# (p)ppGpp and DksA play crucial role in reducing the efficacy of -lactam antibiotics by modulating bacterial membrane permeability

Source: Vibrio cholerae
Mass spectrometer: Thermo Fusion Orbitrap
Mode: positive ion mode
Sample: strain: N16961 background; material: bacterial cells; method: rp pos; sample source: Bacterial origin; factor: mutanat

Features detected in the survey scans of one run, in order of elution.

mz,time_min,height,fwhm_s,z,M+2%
678.4698,11.87,9.2e3,14,-,-
371.1628,11.87,8.8e3,19,-,-
711.4271,11.87,8.3e3,19,-,-
407.3326,11.87,6.5e3,12,-,-
817.4655,11.90,2.6e4,16,1,-
177.0071,11.90,2.0e4,44,-,-
415.1828,11.90,1.2e4,28,-,-
822.4567,11.90,1.1e4,11,-,-
357.1471,11.90,1.1e4,30,-,-
839.4478,11.90,1.1e4,9,-,-
317.1272,11.90,1.1e4,23,-,-
812.4281,11.90,1.0e4,18,-,-
845.4636,11.90,8.9e3,9,-,-
319.1418,11.90,7.7e3,37,-,-
420.2163,11.90,7.4e3,16,-,-
125.9863,11.93,2.9e4,43,-,-
393.2862,11.93,1.9e4,12,-,-
180.9842,11.93,1.7e4,32,-,-
240.1651,11.93,1.3e4,105,-,-
88.9527,11.93,1.2e4,44,-,-
71.9520,11.93,1.1e4,50,-,-
429.1984,11.93,1.1e4,14,-,-
257.1360,11.93,8.5e3,48,-,-
401.1669,11.93,7.9e3,21,-,-
763.4498,11.93,7.4e3,9,-,-
847.5287,11.93,6.3e3,16,-,-
131.0016,11.93,6.1e3,32,-,-
449.3603,11.93,5.7e3,28,-,-
247.0854,11.93,5.2e3,18,-,-
441.2976,11.96,3.7e4,82,-,-
376.2596,11.96,3.5e4,64,-,-
103.9782,11.96,3.4e4,37,-,-
134.0355,11.96,2.8e4,78,-,-
359.2106,11.96,2.2e4,41,-,-
144.9809,11.96,2.2e4,41,-,-
285.1911,11.96,2.1e4,57,-,-
151.0452,11.96,1.5e4,80,-,-
277.0959,11.96,1.4e4,37,-,-
136.0044,11.96,1.4e4,34,-,-
158.0125,11.96,1.2e4,44,-,-
295.2244,11.96,5.4e3,39,-,-
284.2277,11.99,3.5e4,82,-,-
88.9911,11.99,2.7e4,50,-,-
120.9788,11.99,2.6e4,41,-,-
345.1949,11.99,1.6e4,37,-,-
162.9588,11.99,1.2e4,30,-,-
143.9969,11.99,1.2e4,48,-,-
217.0384,11.99,8.2e3,32,-,-
121.0174,11.99,7.8e3,36,-,-
902.5157,11.99,7.6e3,19,-,-
151.9867,11.99,7.4e3,18,-,-
160.9600,12.02,1.6e4,44,-,-
153.0071,12.02,1.6e4,39,-,-
166.0023,12.02,1.0e4,28,-,-
301.1325,12.02,9.5e3,41,-,-
181.0020,12.02,8.8e3,48,-,-
197.0178,12.02,8.3e3,21,-,-
302.1445,12.02,8.1e3,41,-,-
371.1741,12.02,7.9e3,39,-,-
236.9150,12.02,7.9e3,14,-,-
246.9439,12.02,7.8e3,25,-,-
325.1353,12.02,6.5e3,32,-,-
107.0017,12.02,6.0e3,34,-,-
133.9761,12.02,6.0e3,23,-,-
642.7432,12.02,5.4e3,16,-,-
148.9758,12.05,3.6e4,37,-,-
157.0836,12.05,2.7e4,83,-,-
174.9756,12.05,2.2e4,35,-,-
138.9894,12.05,1.2e4,37,-,-
263.9340,12.05,8.2e3,25,-,-
256.0792,12.05,6.4e3,34,-,-
186.1182,12.05,3.8e3,14,-,-
158.9630,12.08,3.1e4,30,-,-
255.0588,12.08,2.6e4,37,-,-
140.0319,12.08,1.4e4,30,-,-
237.1824,12.08,1.0e4,48,-,-
73.0286,12.08,8.7e3,66,-,-
313.1987,12.08,7.1e3,62,-,-
137.0767,12.08,6.3e3,43,-,-
198.0438,12.08,6.2e3,20,-,-
314.2173,12.08,5.3e3,28,-,-
169.9373,12.08,3.9e3,9,-,-
107.9669,12.11,2.1e4,37,-,-
70.9806,12.11,2.0e4,50,-,-
299.1983,12.11,1.4e4,35,-,-
105.0398,12.11,1.2e4,71,-,-
153.0052,12.11,1.2e4,41,-,-
103.0068,12.11,1.2e4,20,-,-
219.0540,12.11,1.0e4,30,-,-
175.0359,12.11,7.2e3,21,-,-
255.1357,12.11,7.1e3,46,-,-
271.0327,12.11,6.4e3,23,-,-
90.9768,12.11,6.2e3,12,-,-
253.2156,12.11,5.3e3,25,-,-
175.0278,12.11,5.1e3,21,-,-
232.9282,12.11,4.9e3,18,-,-
217.8672,12.11,4.8e3,27,-,-
161.0296,12.11,4.1e3,14,-,-
105.0034,12.11,3.9e3,21,-,-
144.9921,12.11,3.9e3,20,-,-
255.1721,12.14,2.2e4,46,-,-
176.9744,12.14,1.7e4,34,-,-
120.0198,12.14,1.3e4,78,-,-
167.1066,12.14,9.8e3,39,-,-
318.1589,12.14,8.4e3,30,-,-
81.0171,12.14,8.0e3,37,-,-
241.2048,12.14,7.4e3,11,-,-
123.9408,12.14,5.0e3,30,-,-
179.0225,12.14,4.8e3,12,-,-
82.9450,12.14,4.7e3,16,-,-
205.1224,12.14,4.4e3,71,-,-
195.0997,12.14,4.2e3,64,-,-
251.2006,12.14,3.9e3,18,-,-
313.2140,12.17,2.2e4,41,-,-
80.9480,12.17,1.1e4,34,-,-
311.2558,12.17,7.2e3,27,-,-
183.1000,12.17,6.5e3,48,-,-
239.0891,12.17,5.2e3,34,-,-
303.2017,12.17,5.0e3,16,-,-
219.8642,12.17,4.7e3,14,-,-
181.0711,12.17,4.5e3,11,-,-
224.9662,12.17,4.3e3,14,-,-
317.1151,12.17,4.0e3,27,-,-
343.2330,12.20,5.2e3,14,-,-
151.9746,12.20,4.7e3,30,-,-
123.0034,12.22,2.1e4,41,-,-
442.3010,12.22,1.2e4,69,-,-
325.1776,12.22,9.6e3,39,-,-
102.0093,12.22,6.5e3,32,-,-
121.9887,12.22,5.2e3,14,-,-
151.0745,12.22,3.5e3,11,-,-
141.0139,12.25,3.3e4,39,-,-
129.0303,12.25,2.2e4,44,-,-
141.0909,12.25,7.3e3,11,-,-
549.0783,12.25,6.4e3,12,-,-
457.2715,12.25,5.8e3,30,-,-
181.0839,12.25,4.5e3,44,-,-
200.0320,12.25,4.3e3,18,-,-
179.1044,12.25,3.9e3,44,-,-
263.2493,12.25,3.6e3,14,-,-
193.1222,12.25,3.0e3,12,-,-
171.1014,12.28,5.6e3,12,-,-
128.1071,12.28,4.8e3,73,-,-
104.0788,12.28,4.4e3,11,-,-
241.2050,12.31,9.9e3,18,-,-
219.0276,12.31,8.5e3,21,-,-
277.2139,12.31,5.5e3,23,-,-
113.0190,12.34,1.1e4,44,-,-
216.1288,12.34,5.7e3,57,-,-
203.1431,12.34,5.3e3,46,-,-
117.1024,12.34,5.1e3,34,-,-
175.1102,12.34,4.1e3,18,-,-
189.1638,12.34,4.0e3,23,-,-
136.9896,12.37,1.4e4,83,-,-
159.9823,12.37,1.1e4,66,-,-
192.0084,12.37,7.7e3,44,-,-
213.1486,12.37,5.8e3,92,-,-
252.1887,12.37,4.6e3,19,-,-
175.1117,12.37,3.3e3,11,-,-
293.2881,12.37,3.3e3,14,-,-
577.9667,12.40,1.0e4,27,-,-
175.9885,12.40,6.2e3,35,-,-
197.1148,12.40,6.0e3,51,-,-
116.0166,12.40,4.9e3,44,-,-
207.1357,12.40,4.6e3,55,-,-
81.0530,12.40,4.4e3,18,-,-
292.2200,12.40,4.2e3,41,-,-
223.0966,12.40,3.8e3,19,-,-
151.0751,12.40,3.4e3,16,-,-
129.0527,12.40,3.4e3,14,-,-
205.0119,12.43,1.3e4,44,-,-
295.0094,12.43,5.0e3,37,-,-
392.2878,12.43,4.9e3,35,-,-
118.0499,12.43,4.7e3,16,-,-
271.1307,12.43,3.7e3,16,-,-
172.9788,12.46,1.4e4,14,-,-
168.0080,12.46,8.3e3,66,-,-
479.1431,12.46,7.6e3,28,-,-
432.0261,12.46,6.8e3,43,-,-
173.9615,12.46,4.4e3,39,-,-
483.0761,12.46,4.4e3,25,-,-
71.0493,12.46,3.7e3,14,-,-
255.1956,12.49,4.8e3,55,-,-
411.0207,12.49,4.1e3,21,-,-
262.9831,12.52,5.5e3,68,-,-
243.1955,12.52,4.5e3,18,-,-
149.9974,12.55,1.4e4,66,-,-
139.0546,12.55,9.9e3,44,-,-
274.9388,12.55,4.6e3,62,-,-
133.9605,12.55,3.3e3,27,-,-
148.9758,12.58,2.2e4,11,-,-
187.0013,12.58,4.3e3,27,-,-
199.0214,12.58,3.8e3,21,-,-
136.0757,12.58,3.7e3,23,-,-
171.1015,12.61,6.2e3,18,-,-
306.2429,12.61,4.6e3,60,-,-
201.1122,12.61,4.0e3,37,-,-
195.1225,12.61,3.9e3,28,-,-
477.1464,12.64,2.7e4,94,1,-
217.0319,12.64,1.3e4,51,-,-
